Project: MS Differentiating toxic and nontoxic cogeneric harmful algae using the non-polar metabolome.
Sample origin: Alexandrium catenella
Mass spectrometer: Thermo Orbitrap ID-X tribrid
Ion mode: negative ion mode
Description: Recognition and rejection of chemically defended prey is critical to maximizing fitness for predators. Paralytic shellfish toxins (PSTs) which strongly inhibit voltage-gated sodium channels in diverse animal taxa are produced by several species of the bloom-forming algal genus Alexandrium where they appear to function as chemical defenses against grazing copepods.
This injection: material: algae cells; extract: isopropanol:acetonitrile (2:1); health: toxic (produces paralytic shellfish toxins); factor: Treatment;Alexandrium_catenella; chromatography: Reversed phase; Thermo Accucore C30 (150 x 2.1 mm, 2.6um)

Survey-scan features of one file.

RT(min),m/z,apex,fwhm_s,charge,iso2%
4.82,563.032,7.2e4,73,-,-
4.83,591.471,9.0e4,6,-,-
4.84,1067.647,1.4e5,4,1,-
4.85,636.521,4.1e5,5,1,-
4.85,248.961,3.9e5,6,-,-
4.85,704.508,2.6e5,4,1,-
4.85,637.461,2.5e5,4,1,-
4.85,821.546,1.9e5,5,1,-
4.85,750.498,1.2e5,6,1,-
4.85,513.457,1.0e5,4,-,-
4.85,501.036,9.7e4,47,-,-
4.85,626.492,9.5e4,5,1,-
4.85,587.013,7.7e4,92,-,-
4.85,344.979,7.7e4,11,-,-
4.86,212.911,2.1e5,23,-,-
4.86,950.673,1.1e5,4,1,-
4.86,825.574,1.0e5,6,1,-
4.86,351.008,8.3e4,17,-,-
4.86,1035.643,8.1e4,7,-,-
4.86,333.018,7.7e4,19,-,-
4.87,703.496,1.2e5,6,1,-
4.88,835.594,4.3e5,6,1,19
4.88,847.561,3.3e5,6,1,-
4.88,250.995,8.6e4,46,-,-
4.91,773.534,1.9e5,6,1,-
4.92,1013.550,2.8e5,4,1,29
4.92,866.600,1.4e5,7,1,-
4.92,1175.630,9.1e4,6,1,-
4.92,485.005,7.0e4,39,-,-
4.93,987.534,2.8e5,8,1,22
4.93,967.508,1.7e5,4,1,-
4.93,738.498,9.6e4,6,1,-
4.93,651.026,8.4e4,13,-,-
4.94,1206.862,3.2e5,4,1,22
4.94,991.631,3.0e5,8,1,20
4.94,156.981,2.0e5,6,-,-
4.94,614.492,1.9e5,4,1,37
4.94,840.584,1.2e5,4,1,-
4.94,397.889,1.1e5,18,-,-
4.94,351.008,9.0e4,9,-,-
4.94,529.031,8.6e4,57,-,-
4.95,692.508,2.3e5,4,1,-
4.95,721.468,1.0e5,12,1,-
4.95,1090.672,9.3e4,3,-,-
4.96,739.516,1.3e5,4,1,-
4.96,845.546,8.8e4,4,-,-
4.96,1232.878,8.4e4,4,1,-
4.97,653.480,2.9e5,3,1,-
4.97,803.545,2.9e5,4,1,30
4.97,200.859,1.1e5,19,-,-
4.97,580.494,8.3e4,6,-,-
4.97,515.016,7.9e4,59,-,-
4.97,365.342,7.5e4,3,-,-
4.98,881.561,4.2e5,4,1,-
4.98,949.549,9.6e4,5,1,-
4.98,927.551,8.8e4,4,1,-
4.98,652.484,7.4e4,4,-,-
4.99,637.461,1.3e5,6,1,-
4.99,368.999,1.1e5,36,-,-
4.99,194.989,1.0e5,12,-,-
4.99,957.524,1.0e5,4,1,-
4.99,1132.825,9.0e4,4,1,-
4.99,384.935,8.0e4,14,-,-
4.99,920.578,7.2e4,6,1,-
5.00,316.948,8.4e4,20,-,-
5.01,787.550,2.3e5,6,1,13
5.02,523.485,3.8e5,6,1,-
5.02,280.986,7.0e4,59,-,-
5.03,1000.537,1.2e5,8,-,-
5.03,946.594,8.1e4,5,-,-
5.03,319.001,7.3e4,9,-,-
5.04,775.550,2.0e5,5,1,-
5.04,180.989,8.0e4,41,-,-
5.04,1151.763,7.8e4,4,1,-
5.04,218.989,1.0e5,37,-,-
5.05,851.550,2.7e5,6,1,-
5.05,999.534,1.7e5,8,-,-
5.05,695.522,1.0e5,4,-,-
5.05,809.499,9.0e4,4,1,-
5.06,919.538,1.1e5,5,-,-
5.06,236.996,8.0e4,41,-,-
5.06,383.014,7.5e4,11,-,-
5.07,716.524,2.4e5,4,1,31
5.07,702.500,1.2e5,6,-,-
5.07,797.615,9.3e4,6,1,-
5.07,867.545,9.0e4,5,-,-
5.08,703.496,4.2e5,4,1,10
5.08,341.145,9.4e4,17,-,-
5.08,356.998,7.5e4,11,-,-
5.08,765.531,7.0e4,10,-,-
5.09,771.484,2.2e5,5,1,-
5.09,280.983,8.6e4,64,-,-
5.09,413.005,8.1e4,41,-,-
5.09,972.669,7.4e4,8,-,-
5.10,299.099,3.2e5,18,-,-
5.10,1005.683,1.6e5,4,1,26
5.10,1045.681,1.1e5,13,1,-
5.10,262.994,7.8e4,13,-,-
5.10,479.090,7.6e4,16,-,-
5.10,972.715,7.5e4,9,1,-
5.10,351.008,7.5e4,5,-,-
5.11,447.027,9.7e4,8,-,-
5.11,730.524,9.0e4,3,-,-
5.11,247.000,8.0e4,63,-,-
5.11,336.992,7.7e4,18,-,-
5.12,580.494,1.7e5,6,1,-
5.12,341.004,1.7e5,53,-,-
5.12,877.566,1.6e5,5,1,-
5.12,662.536,1.1e5,6,1,-
5.12,353.004,8.6e4,54,-,-
5.12,565.011,7.8e4,85,-,-
5.12,326.988,7.3e4,50,-,-
5.13,1173.291,2.1e5,4,1,90
5.13,345.104,1.9e5,15,-,-
5.13,405.017,1.7e5,38,-,-
5.13,971.665,1.3e5,8,-,-
5.13,527.016,1.0e5,12,-,-
5.13,408.991,8.6e4,34,-,-
5.14,1035.643,2.6e5,4,-,-
5.14,639.484,2.2e5,4,1,-
5.14,391.001,1.4e5,82,-,-
5.15,729.512,1.9e5,6,1,-
5.15,981.524,1.1e5,6,1,-
5.15,799.482,8.0e4,4,-,-
5.15,368.999,7.8e4,13,-,-
5.16,797.499,1.2e5,6,1,-
5.16,209.004,8.6e4,24,-,-
5.16,708.539,7.5e4,5,-,-
5.16,769.547,4.3e5,5,1,13
5.16,951.591,4.0e5,8,1,-
5.16,273.017,1.1e5,33,-,-
5.16,230.986,7.9e4,47,-,-
5.16,401.005,7.8e4,32,-,-
5.17,1012.710,2.9e5,4,1,25
5.17,291.008,1.7e5,33,-,-
5.17,323.013,1.6e5,32,-,-
5.18,204.989,1.2e5,49,-,-
5.18,194.989,9.5e4,11,-,-
5.18,351.008,8.9e4,6,-,-
5.19,455.014,1.4e5,31,-,-
5.19,547.022,8.6e4,73,-,-
5.19,706.524,7.6e4,3,-,-
5.19,638.536,7.4e4,8,-,-
5.20,695.503,2.2e5,4,1,-
5.20,953.598,9.3e4,9,-,-
5.20,497.025,7.7e4,31,-,-
5.20,401.042,7.5e4,31,-,-
5.21,795.563,1.8e5,6,1,-
5.21,337.029,1.0e5,63,-,-
5.21,1227.670,9.3e4,5,1,-
5.21,1154.636,8.6e4,3,-,-
5.21,264.991,7.6e4,56,-,-
5.21,531.027,7.3e4,12,-,-
5.22,1086.648,2.7e5,4,1,26
5.23,584.525,8.3e4,4,-,-
5.24,749.534,3.1e5,5,1,-
5.24,940.645,2.5e5,6,1,35
5.24,511.485,8.5e4,4,-,-
5.24,1013.673,7.0e4,12,-,-
5.25,1856.349,3.9e5,4,1,77
5.25,1066.655,2.6e5,4,1,30
5.25,635.489,2.2e5,4,1,-
5.25,1925.338,8.7e4,4,1,-
5.26,1064.652,1.0e5,5,-,-
5.26,1541.164,8.7e4,4,1,76
5.26,891.643,7.2e4,3,-,-
5.27,1253.974,2.1e5,4,1,-
5.27,571.497,1.0e5,6,-,-
5.27,411.384,9.8e4,9,1,-
5.27,1161.820,8.4e4,6,1,-
5.28,1177.724,3.1e5,4,1,24
5.28,1490.058,1.8e5,3,1,46
5.28,727.494,1.0e5,5,-,-
5.28,969.557,1.0e5,6,1,-
5.29,764.581,4.0e5,6,1,16
5.29,1544.022,3.9e5,4,1,59
5.29,1859.206,2.8e5,4,1,-
5.29,351.008,7.6e4,12,-,-
5.29,1543.025,8.1e4,3,-,-
5.30,746.487,1.1e5,4,-,-
5.30,1928.193,7.4e4,4,1,-
5.31,1132.826,1.9e5,4,1,27
5.31,951.514,1.1e5,7,-,-
5.31,1684.082,1.1e5,5,1,106
5.31,693.036,7.4e4,6,-,-
5.32,943.501,3.9e5,7,1,35
5.32,970.525,1.3e5,3,-,-
5.32,1836.062,1.1e5,6,1,-
5.33,959.539,8.4e4,6,-,-
5.33,793.474,7.9e4,3,-,-
5.34,1069.666,2.8e5,5,1,28
5.34,1089.504,2.0e5,4,1,25
5.34,705.512,1.7e5,4,1,-
5.34,971.523,1.3e5,3,-,-
5.34,1065.512,9.4e4,3,1,-
5.34,1103.520,7.1e4,3,1,-
5.35,664.309,1.5e5,5,1,-
5.35,1085.529,1.2e5,3,1,-
5.35,773.499,1.1e5,4,-,-
5.35,1050.546,9.3e4,4,-,-
